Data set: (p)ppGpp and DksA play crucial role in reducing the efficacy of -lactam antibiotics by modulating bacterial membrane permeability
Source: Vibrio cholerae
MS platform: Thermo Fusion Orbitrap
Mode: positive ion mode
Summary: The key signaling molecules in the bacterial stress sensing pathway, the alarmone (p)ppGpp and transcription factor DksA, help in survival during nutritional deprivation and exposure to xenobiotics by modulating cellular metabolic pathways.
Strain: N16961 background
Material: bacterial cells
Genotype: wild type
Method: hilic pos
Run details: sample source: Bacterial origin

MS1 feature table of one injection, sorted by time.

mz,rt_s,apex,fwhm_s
224.956,355,2.3e4,7
320.871,355,2.0e4,7
78.956,355,2.0e4,20
222.112,355,1.4e4,103
345.269,355,1.2e4,39
250.808,355,8.5e3,18
326.738,355,8.3e3,14
400.670,355,7.8e3,14
200.184,355,6.4e3,14
261.145,357,5.8e4,9
139.098,357,5.0e4,7
235.144,357,4.0e4,7
848.089,357,3.6e4,9
348.177,357,3.4e4,9
824.120,357,2.4e4,7
592.094,357,1.9e4,7
191.103,357,1.4e4,11
213.087,357,1.2e4,7
162.900,357,1.2e4,20
171.113,357,9.8e3,18
415.219,357,9.3e3,7
85.076,357,9.1e3,7
248.186,357,8.4e3,18
145.134,357,5.8e3,7
210.941,359,8.3e4,7
768.123,359,8.2e4,7
318.166,359,7.7e4,11
357.008,359,5.5e4,11
359.007,359,3.6e4,7
392.967,359,3.5e4,7
394.964,359,2.1e4,7
390.988,359,2.0e4,7
158.096,359,1.3e4,204
132.066,359,7.7e3,28
375.188,359,7.2e3,7
470.047,361,5.0e4,9
756.022,361,4.6e4,7
620.017,362,7.9e4,9
673.947,362,5.1e4,7
323.064,362,2.6e4,14
186.076,362,2.4e4,19
138.055,362,2.4e4,11
227.103,362,1.6e4,9
668.027,364,8.7e4,9
625.116,364,6.7e4,9
630.071,364,6.0e4,7
248.076,364,6.0e4,7
192.024,364,5.6e4,7
189.123,364,5.5e4,9
377.034,364,4.8e4,5
313.091,364,4.6e4,7
500.058,364,4.4e4,9
590.090,364,3.9e4,7
227.034,364,3.8e4,9
558.063,364,3.7e4,9
304.248,364,2.8e4,88
469.277,364,2.5e4,14
206.067,364,2.2e4,255
174.128,364,2.2e4,253
192.159,364,1.8e4,9
175.133,364,1.7e4,117
169.134,364,1.7e4,190
178.035,364,1.7e4,337
199.169,364,1.6e4,106
280.097,364,1.6e4,128
176.093,364,1.3e4,30
355.052,366,8.8e4,7
212.842,366,8.6e4,7
174.087,366,7.5e4,25
346.047,366,7.5e4,7
200.176,366,6.9e4,7
333.061,366,6.8e4,7
85.029,366,6.8e4,7
94.065,366,6.8e4,349
457.112,366,6.7e4,9
207.098,366,5.6e4,11
113.107,366,5.5e4,289
712.243,366,5.3e4,7
134.081,366,4.9e4,7
157.122,366,4.3e4,287
131.047,366,4.1e4,7
187.108,366,3.7e4,9
691.102,366,3.7e4,7
332.182,366,3.5e4,11
117.066,366,3.3e4,7
292.103,366,3.1e4,7
277.265,366,2.6e4,94
320.145,366,2.4e4,9
273.181,366,2.4e4,7
292.114,366,2.1e4,11
274.140,366,2.1e4,7
287.222,366,2.1e4,16
116.053,366,1.8e4,287
344.182,366,1.7e4,14
71.086,366,1.6e4,71
251.205,366,1.5e4,83
112.076,366,1.2e4,44
287.064,368,7.7e4,7
455.225,368,6.6e4,7
148.040,368,6.2e4,9
339.239,368,5.2e4,9
279.272,368,4.9e4,152
480.128,368,4.4e4,7
134.045,368,4.4e4,11
576.074,368,3.9e4,7
132.077,368,3.6e4,7
262.103,368,3.5e4,5
146.081,368,3.2e4,11
315.109,368,3.0e4,11
376.102,368,2.3e4,20
442.965,368,1.9e4,30
610.184,368,1.8e4,57
180.077,368,1.6e4,11
487.219,368,1.5e4,30
285.098,368,1.4e4,12
472.096,370,8.0e4,5
276.119,370,6.4e4,5
349.067,370,5.5e4,9
331.054,370,3.8e4,9
639.095,370,3.5e4,7
304.150,370,2.2e4,12
225.145,370,1.2e4,14
217.082,371,8.7e4,7
370.052,371,7.3e4,9
277.103,371,6.4e4,7
621.842,371,6.3e4,9
558.040,371,6.0e4,7
362.999,371,4.7e4,11
210.977,371,3.5e4,9
556.025,371,2.9e4,12
246.110,371,1.8e4,21
444.032,371,1.6e4,25
159.113,371,1.3e4,53
199.001,371,1.3e4,12
484.117,373,7.9e4,5
423.982,373,7.6e4,11
173.092,373,7.6e4,12
246.917,373,6.7e4,11
232.959,373,5.9e4,11
129.066,373,5.9e4,9
266.088,373,4.6e4,14
640.045,373,4.0e4,7
76.039,373,3.9e4,7
408.008,373,3.8e4,11
315.059,373,3.7e4,7
331.045,373,3.7e4,9
400.955,373,3.5e4,11
420.947,373,3.0e4,7
595.996,373,2.9e4,7
336.140,373,2.9e4,7
230.943,373,2.9e4,7
288.203,373,2.8e4,7
194.102,373,2.7e4,14
418.931,373,2.6e4,7
497.057,373,2.4e4,7
522.072,373,2.3e4,7
195.003,373,2.2e4,9
285.119,373,2.0e4,7
137.059,373,2.0e4,12
342.070,373,1.9e4,11
250.931,373,1.8e4,11
347.025,373,1.7e4,11
345.071,373,1.6e4,16
104.992,373,1.4e4,51
231.026,373,1.3e4,7
542.066,373,1.2e4,7
306.130,373,1.2e4,12
144.102,373,7.7e3,7
204.087,375,8.0e4,9
166.053,375,6.5e4,9
340.019,375,5.8e4,9
130.098,375,3.6e4,73
349.054,375,3.3e4,11
377.130,375,3.1e4,7
286.889,375,3.0e4,7
306.938,375,2.7e4,9
268.982,375,2.0e4,9
464.081,375,1.4e4,9
208.133,375,1.0e4,48
290.964,375,1.0e4,7
284.053,377,7.2e4,11
302.064,377,5.6e4,9
203.114,377,5.1e4,7
185.032,377,5.1e4,7
227.114,377,3.9e4,7
87.044,377,3.3e4,7
271.069,377,3.3e4,11
213.016,377,1.9e4,12
97.029,377,1.8e4,14
308.064,377,1.7e4,7
492.988,377,1.4e4,7
360.069,377,1.3e4,7
180.087,378,8.2e4,9
559.023,378,6.3e4,7
116.011,378,6.2e4,9
521.067,378,3.7e4,7
508.962,378,3.4e4,7
273.037,378,3.3e4,9
646.056,378,3.1e4,7
465.993,378,2.8e4,30
322.125,378,2.7e4,7
86.060,378,2.5e4,9
408.090,378,2.4e4,9
145.050,378,2.2e4,9
374.905,378,2.1e4,7
203.139,378,2.0e4,7
101.071,378,2.0e4,11
634.934,378,1.7e4,7
363.081,378,1.6e4,11
521.959,378,1.5e4,16
109.029,378,1.4e4,11
216.907,378,1.4e4,18
230.114,378,1.3e4,9
412.042,378,1.2e4,27
221.138,378,8.6e3,48
136.105,378,8.2e3,48
337.314,378,7.2e3,44
434.917,378,6.5e3,7
472.882,380,5.2e4,12
106.050,380,5.1e4,9
596.979,380,4.9e4,7
422.036,380,4.2e4,25
129.102,380,3.7e4,9
456.908,380,3.5e4,11
223.083,380,3.2e4,9
171.113,380,2.4e4,11
346.041,380,2.3e4,7
152.057,380,2.2e4,11
248.032,380,2.1e4,35
386.047,380,2.1e4,9
399.971,380,2.0e4,9
232.901,380,1.6e4,25
384.865,380,1.5e4,19
608.815,380,1.5e4,14
227.139,380,1.5e4,7
305.001,380,1.3e4,9
368.892,380,1.2e4,18
592.841,380,1.2e4,14
329.004,380,1.1e4,18
147.113,380,1.1e4,7
98.975,380,8.5e3,50
142.086,380,6.3e3,21
225.016,382,7.6e4,11
175.108,382,7.5e4,7
556.322,382,6.7e4,9
434.926,382,6.4e4,12
268.085,382,4.3e4,9
651.115,382,3.8e4,7
570.859,382,3.0e4,9
517.012,382,2.7e4,7
418.952,382,2.7e4,11
145.134,382,2.3e4,9
351.059,382,2.2e4,7
554.885,382,2.0e4,11
227.079,382,1.9e4,9
207.005,382,1.7e4,9
297.217,382,1.6e4,25
537.954,382,1.5e4,11
690.817,382,1.4e4,9
262.912,382,1.4e4,37
501.038,382,1.3e4,7
87.055,382,1.2e4,9
532.903,382,1.1e4,7
115.075,382,1.1e4,53
420.057,382,1.0e4,18
247.048,382,1.0e4,34
450.019,382,9.6e3,23
497.948,382,9.4e3,9
112.087,382,7.2e3,27
306.243,382,7.1e3,21
134.081,382,7.0e3,48
96.045,382,6.6e3,41
198.053,384,6.9e4,7
291.975,384,4.8e4,7
110.071,384,4.2e4,16
127.039,384,3.2e4,11
113.071,384,2.4e4,9
200.032,384,2.4e4,11
172.097,384,2.0e4,7
131.082,384,1.9e4,64
668.835,384,1.8e4,9
115.087,384,1.5e4,16
122.071,384,1.1e4,7
139.075,384,8.2e3,42
234.134,384,7.7e3,25
218.984,384,6.9e3,20
274.871,384,6.9e3,7
506.783,385,4.3e4,12
272.873,385,3.8e4,14
508.003,385,1.2e4,42
762.675,385,1.1e4,9
370.850,385,1.0e4,11
410.804,385,9.8e3,11
275.935,385,9.6e3,11
176.894,387,8.0e4,28
500.175,387,7.3e4,7
528.765,387,5.6e4,14
291.130,387,5.4e4,7
408.806,387,4.9e4,14
266.106,387,3.3e4,9
392.832,387,3.2e4,14
490.809,387,2.8e4,12
108.056,387,2.7e4,39
256.899,387,2.6e4,18
546.736,387,2.2e4,12
680.672,387,1.9e4,12
512.791,387,1.8e4,12
530.763,387,1.5e4,14
626.742,387,1.3e4,11
642.716,387,1.3e4,11
778.648,387,1.2e4,9
361.245,387,1.1e4,12
508.780,387,1.1e4,11
194.033,387,9.3e3,16
718.628,387,9.2e3,11
205.118,387,8.7e3,11
226.180,387,6.4e3,32
276.844,387,6.1e3,18
391.182,389,8.0e4,7
446.762,389,7.9e4,18
430.788,389,7.0e4,18
544.739,389,6.9e4,16
312.827,389,5.6e4,20
278.881,389,3.7e4,25
566.721,389,2.8e4,16
582.695,389,2.8e4,18
664.698,389,2.4e4,12
414.814,389,2.4e4,16
441.111,389,2.3e4,7
142.948,389,2.0e4,35
429.138,389,2.0e4,7
465.051,389,1.7e4,7
432.786,389,1.6e4,21
230.186,389,1.5e4,7
550.747,389,1.2e4,14
568.719,389,1.1e4,12
648.724,389,1.1e4,7
370.841,389,6.8e3,12
427.095,391,6.3e4,7
296.853,391,2.6e4,23
448.760,391,2.4e4,18
484.717,391,2.4e4,18
358.101,391,1.4e4,7
584.693,391,1.0e4,11
205.086,391,9.7e3,44
172.153,391,9.1e3,50
293.175,391,9.0e3,50
160.920,391,8.8e3,28
470.742,391,8.0e3,16
139.123,391,7.5e3,12
320.145,393,5.0e4,7
332.811,393,3.8e4,28
468.744,393,2.7e4,19
264.090,393,1.5e4,9
542.676,393,1.3e4,19
352.813,393,1.2e4,32
558.650,393,1.2e4,16
702.653,393,1.1e4,12
292.818,393,1.0e4,18
520.694,393,9.7e3,19
486.716,393,9.5e3,14
560.648,393,8.1e3,7
504.720,393,8.0e3,14
108.081,393,7.6e3,34
259.874,393,6.8e3,25
246.938,393,6.5e3,18
384.761,394,3.5e4,27
217.168,394,2.2e4,7
254.127,394,1.5e4,7
452.770,394,1.2e4,23
98.071,394,1.1e4,51
370.767,394,9.6e3,27
268.946,394,8.3e3,35
604.677,394,8.2e3,9
134.118,394,8.1e3,9
195.123,394,7.9e3,44
354.811,394,6.5e3,12
426.713,394,6.1e3,12
640.653,394,5.8e3,12
368.787,396,3.7e4,30
422.717,396,2.7e4,27
424.715,396,2.1e4,27
386.759,396,2.0e4,27
85.101,396,1.8e4,53
129.139,396,1.3e4,35
544.674,396,8.8e3,16
142.035,396,8.1e3,30
116.082,396,7.0e3,30
526.702,396,6.7e3,9
255.243,396,6.6e3,39
214.850,398,5.5e4,46
370.785,398,1.9e4,30
324.758,398,1.9e4,30
408.741,398,1.7e4,32
482.673,398,1.3e4,30
480.676,398,1.3e4,28
199.192,398,1.2e4,51
334.809,398,1.1e4,32
304.162,398,9.2e3,7
416.915,398,8.5e3,14
